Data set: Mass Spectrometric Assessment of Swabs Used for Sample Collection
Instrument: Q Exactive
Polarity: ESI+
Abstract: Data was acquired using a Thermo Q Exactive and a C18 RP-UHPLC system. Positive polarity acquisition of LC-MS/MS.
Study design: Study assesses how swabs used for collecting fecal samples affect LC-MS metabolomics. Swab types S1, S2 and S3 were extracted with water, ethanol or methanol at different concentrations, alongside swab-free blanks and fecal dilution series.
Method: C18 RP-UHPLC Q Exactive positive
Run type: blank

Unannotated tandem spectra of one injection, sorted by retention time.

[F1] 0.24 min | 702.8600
90.977 52
158.964 58
170.970 7
226.952 100
294.939 3
362.926 13

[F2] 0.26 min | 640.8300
77.058 4
80.948 6
84.965 5
90.977 47
107.967 8
120.987 21
125.126 4
148.926 27
152.960 4
158.965 16
164.921 95
165.014 16
170.970 50
220.947 16
226.951 7
232.908 85
300.896 58
300.940 100
306.167 5
368.882 16
368.928 55
436.913 20

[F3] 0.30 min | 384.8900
108.124 4
148.926 7
164.921 69
204.946 29
220.947 100
222.957 12
264.937 94
340.929 21

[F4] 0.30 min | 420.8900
142.939 16
164.920 5
300.836 3
300.940 100
312.933 14

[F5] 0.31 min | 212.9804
56.965 14
59.998 3
88.076 13
90.948 4
113.964 29
115.964 5
131.975 22
133.018 13
133.035 100
134.035 6
136.904 5
144.958 5
149.012 3
151.028 19
151.046 30
162.969 6
167.975 5
172.943 30
190.954 22
195.959 5
198.994 4
212.978 39

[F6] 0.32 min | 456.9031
71.993 6
96.957 6
111.889 5
186.171 6
232.941 100
250.951 69
276.930 12
297.801 6
306.923 12
368.925 9

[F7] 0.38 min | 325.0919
56.965 1
129.053 1
137.012 1
146.997 1
155.068 5
163.028 10
173.079 14
175.004 2
205.016 1
217.039 9
217.105 8
226.990 2
227.126 3
231.084 15
235.034 1
259.116 1
261.065 1
263.065 1
281.001 2
301.922 1
307.083 12
325.094 100

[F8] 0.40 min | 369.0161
56.965 5
119.002 12
128.986 9
137.012 6
145.018 8
146.997 10
163.028 52
179.000 3
181.039 11
189.043 33
205.016 8
207.054 100
217.039 16
217.105 7
222.019 4
225.065 7
235.049 3
243.054 12
261.065 57
307.015 4
325.027 43
369.019 12

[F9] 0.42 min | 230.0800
90.948 3
107.073 6
108.958 3
113.964 6
140.908 4
148.112 100
149.096 12
149.115 5
200.090 4

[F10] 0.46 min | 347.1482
71.049 19
89.060 100
109.005 51
127.016 6
133.086 46
135.011 23
135.021 8
153.021 6
153.032 39
171.042 11
177.112 6
197.060 9
215.068 11
241.083 3
259.095 6
303.122 5
347.147 24

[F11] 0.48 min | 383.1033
173.079 10
185.079 9
187.058 12
203.021 3
207.054 3
213.074 3
217.105 34
231.085 17
235.034 3
239.042 2
261.130 16
265.045 2
273.132 2
275.110 18
279.060 4
285.131 2
293.040 3
307.085 4
323.087 4
325.102 2
365.091 9
383.102 100

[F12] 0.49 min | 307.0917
97.065 5
185.137 17
198.936 4
217.105 98
225.110 5
234.202 4
274.927 4
307.091 100

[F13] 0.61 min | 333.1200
213.022 6
260.171 4
261.131 77
270.132 5
289.126 100
290.130 5
333.115 29

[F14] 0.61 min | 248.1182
103.039 3
215.089 100
216.093 21
248.119 11

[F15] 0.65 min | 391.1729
71.049 21
89.060 100
109.005 30
133.086 50
135.011 18
135.021 10
149.023 18
153.032 28
171.042 6
177.112 3
179.037 3
179.133 3
197.059 6
225.007 4
283.013 3
303.120 4
347.140 4
391.174 15

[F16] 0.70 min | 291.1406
55.055 1
111.984 2
113.964 1
132.958 4
150.969 6
168.011 1
173.985 1
178.999 1
215.090 2
249.983 2
273.066 2
273.095 41
291.141 100

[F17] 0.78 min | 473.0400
67.883 4
179.000 6
205.016 17
249.042 30
292.062 6
293.068 100
323.000 5

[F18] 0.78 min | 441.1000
123.901 4
261.131 100
262.139 4
343.137 83
344.141 6
361.150 15
407.350 4

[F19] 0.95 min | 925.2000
275.110 14
297.092 100
298.095 14
299.097 3

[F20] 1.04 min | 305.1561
56.965 5
133.017 17
151.028 9
177.044 58
195.054 12
219.032 4
222.019 6
229.069 5
231.084 6
235.085 16
247.048 7
261.065 4
273.095 99
274.098 6
305.157 100

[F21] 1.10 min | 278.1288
259.115 100
260.119 23
278.129 19

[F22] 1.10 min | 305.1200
133.017 10
151.028 4
177.044 23
187.058 4
195.055 6
229.069 4
231.085 8
235.086 8
273.094 100
274.098 4
305.121 82

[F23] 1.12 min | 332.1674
56.942 2
114.899 2
332.168 100

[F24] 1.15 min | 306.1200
103.039 5
106.981 4
177.043 7
187.058 6
217.104 6
222.973 5
231.084 24
273.094 100
274.098 19
306.124 37

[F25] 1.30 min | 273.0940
57.075 2
72.997 2
121.895 3
162.990 3
214.872 3
273.095 100

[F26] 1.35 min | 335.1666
231.084 2
232.088 6
259.113 1
290.089 2
317.121 48
318.124 5
335.168 100

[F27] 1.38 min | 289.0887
52.961 2
75.994 2
83.980 2
103.100 2
123.947 2
189.799 2
194.890 2
229.052 5
231.085 15
247.062 3
289.091 100

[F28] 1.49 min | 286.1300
71.041 5
113.964 5
198.074 14
204.123 23
286.126 100

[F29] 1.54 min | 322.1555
303.141 100
304.145 30
322.155 18

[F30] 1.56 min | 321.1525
276.113 4
303.141 100
304.145 7
321.151 61

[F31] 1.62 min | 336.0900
95.916 4
179.001 10
205.016 23
219.033 7
222.019 28
225.782 5
248.035 26
249.042 31
263.058 100
292.062 6
293.068 59
317.121 51
318.124 18
336.088 78

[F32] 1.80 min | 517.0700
179.000 7
205.016 16
248.035 7
249.043 20
263.059 3
293.068 25
336.089 5
337.094 100
338.098 5
436.522 5
441.099 3

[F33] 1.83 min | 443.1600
349.184 100
350.187 7
379.194 13
443.159 12

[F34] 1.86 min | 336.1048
56.965 9
119.002 7
133.017 22
151.028 12
163.028 29
177.044 31
189.043 18
195.054 9
203.059 7
207.054 41
216.985 7
221.070 27
233.070 100
234.073 17
247.085 14
251.080 53
252.083 12
253.005 7
265.097 9
277.095 28
317.121 20
336.106 62

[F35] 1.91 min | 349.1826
56.965 1
119.002 4
133.017 8
151.028 2
157.018 1
175.029 4
177.043 15
195.054 4
203.059 6
205.039 1
207.055 3
219.054 3
221.070 15
222.074 1
233.070 2
247.048 2
247.086 4
263.058 5
291.075 18
317.121 18
318.124 1
349.184 100

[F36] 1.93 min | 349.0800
115.007 2
119.002 5
133.017 15
151.028 7
161.012 2
163.028 6
175.028 8
177.044 28
187.029 2
195.054 7
201.043 2
203.060 10
219.054 3
221.070 30
233.070 3
247.049 3
247.086 6
265.096 3
273.093 2
291.075 23
317.121 54
349.084 100

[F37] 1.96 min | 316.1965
59.050 3
87.044 100
89.059 3
131.070 4
175.097 22
215.054 4
245.064 37
259.116 12

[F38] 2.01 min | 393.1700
161.825 3
261.131 4
303.142 12
319.135 5
375.127 11
393.173 100

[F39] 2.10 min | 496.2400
71.049 33
87.044 5
89.060 100
107.070 3
125.000 5
133.086 58
135.011 29
153.022 6
177.113 15
179.039 12
197.048 7
239.800 3
285.862 4
322.399 4
337.841 4
454.876 4

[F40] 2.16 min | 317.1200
62.061 2
75.107 1
81.070 2
93.070 1
102.091 39
103.095 2
123.117 9
148.897 2
157.053 2
217.105 3
245.064 41
246.068 2
259.116 3
270.202 2
317.121 100

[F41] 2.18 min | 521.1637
97.065 7
103.040 5
133.086 5
146.867 5
239.087 17
248.196 4
299.741 5
327.140 26
379.674 5
379.722 5
417.211 68
418.211 7
439.192 10
460.258 5
521.165 100

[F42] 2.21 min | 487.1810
393.210 100
394.213 8
423.222 12
487.183 14

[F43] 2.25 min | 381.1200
116.963 4
134.973 2
160.990 1
179.000 12
205.016 21
219.032 3
222.019 5
223.024 1
231.032 2
248.033 6
249.042 30
250.044 2
263.057 2
275.058 5
292.060 6
293.068 24
294.072 2
307.084 8
308.085 2
337.095 29
338.097 4
381.121 100

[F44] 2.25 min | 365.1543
56.965 1
119.002 1
145.017 1
163.028 6
181.039 1
189.044 5
193.066 1
207.055 10
233.070 14
251.080 6
259.085 2
277.096 10
303.109 1
305.157 4
306.160 18
307.162 6
321.122 8
347.168 7
348.172 1
365.156 100

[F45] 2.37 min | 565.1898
79.055 4
83.049 5
87.044 4
89.060 16
93.070 4
113.060 19
133.086 4
190.221 3
195.061 5
221.077 4
239.087 14
243.120 5
265.103 4
283.114 13
327.138 4
371.165 39
397.182 5
461.236 81
462.242 11
464.391 3
483.220 12
565.191 100

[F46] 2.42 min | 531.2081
437.236 100
438.240 11
467.249 13
531.209 13

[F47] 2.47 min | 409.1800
56.965 1
87.044 1
119.002 1
145.018 1
163.028 4
181.038 1
189.044 3
207.055 6
233.070 11
251.081 6
252.083 1
259.086 2
277.096 6
303.112 1
321.122 3
350.188 3
351.189 1
365.149 4
391.194 3
409.183 100

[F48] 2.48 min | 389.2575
87.044 4
89.060 100
90.063 7
133.086 55
134.089 6
177.112 14
371.228 8
372.231 3

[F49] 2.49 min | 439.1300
179.000 10
192.008 4
193.016 7
205.016 15
219.032 11
222.019 9
248.034 9
249.042 22
262.013 6
263.020 3
263.058 21
264.060 4
275.058 3
293.068 14
307.084 5
337.094 21
350.067 10
351.069 4
351.111 5
381.121 35
408.108 4
439.127 100

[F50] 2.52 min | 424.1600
102.092 23
207.055 7
233.070 13
321.122 9
349.183 11
365.171 22
391.194 100
392.199 33
405.174 7

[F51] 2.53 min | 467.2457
67.031 2
69.045 2
79.054 2
134.837 2
183.974 2
269.909 3
283.181 2
391.193 3
421.251 3
449.200 63
450.205 5
467.248 100

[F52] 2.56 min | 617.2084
79.055 4
81.034 5
437.236 100
438.239 9
519.242 67
520.245 6
537.252 14

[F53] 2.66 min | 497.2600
69.045 2
89.060 2
479.247 60
480.251 7
497.257 100

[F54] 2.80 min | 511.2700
452.219 2
453.222 1
479.247 27
480.250 3
511.274 100

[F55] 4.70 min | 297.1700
67.055 18
71.050 28
79.055 21
81.070 31
91.054 43
93.070 41
95.049 40
95.086 38
97.065 13
105.070 26
107.086 23
117.070 29
119.086 100
131.086 30
133.065 16
133.102 26
135.081 15
135.117 29
159.117 41
177.128 46
237.148 30
297.167 81

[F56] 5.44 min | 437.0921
57.070 14
71.086 4
85.101 4
89.060 4
103.039 5
116.964 7
134.974 9
161.961 6
171.138 41
172.142 5
188.984 8
231.105 5
255.105 4
257.119 5
270.921 5
273.114 6
274.136 5
275.131 100
276.134 5
285.116 6
329.141 15
437.094 9

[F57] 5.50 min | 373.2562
72.938 5
89.060 4
111.968 1
112.967 3
113.964 44
130.978 2
131.975 26
269.157 5
287.167 4
369.140 6
373.257 100

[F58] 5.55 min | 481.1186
116.963 5
179.000 13
229.089 5
231.105 5
255.104 3
273.115 4
275.131 29
299.130 7
301.146 79
302.148 6
318.160 5
319.157 100
320.161 7
355.158 4
371.152 7
481.121 16

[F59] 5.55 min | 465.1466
215.132 16
231.127 5
233.143 28
251.153 4
259.159 38
277.169 7
285.174 17
303.184 100
304.188 5
321.195 5
355.179 4
357.195 26
403.147 34
421.158 23
465.148 4

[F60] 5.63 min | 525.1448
116.963 4
179.001 10
205.016 8
269.211 6
275.131 12
301.146 9
319.157 11
344.177 4
345.173 100
346.176 10
525.146 5
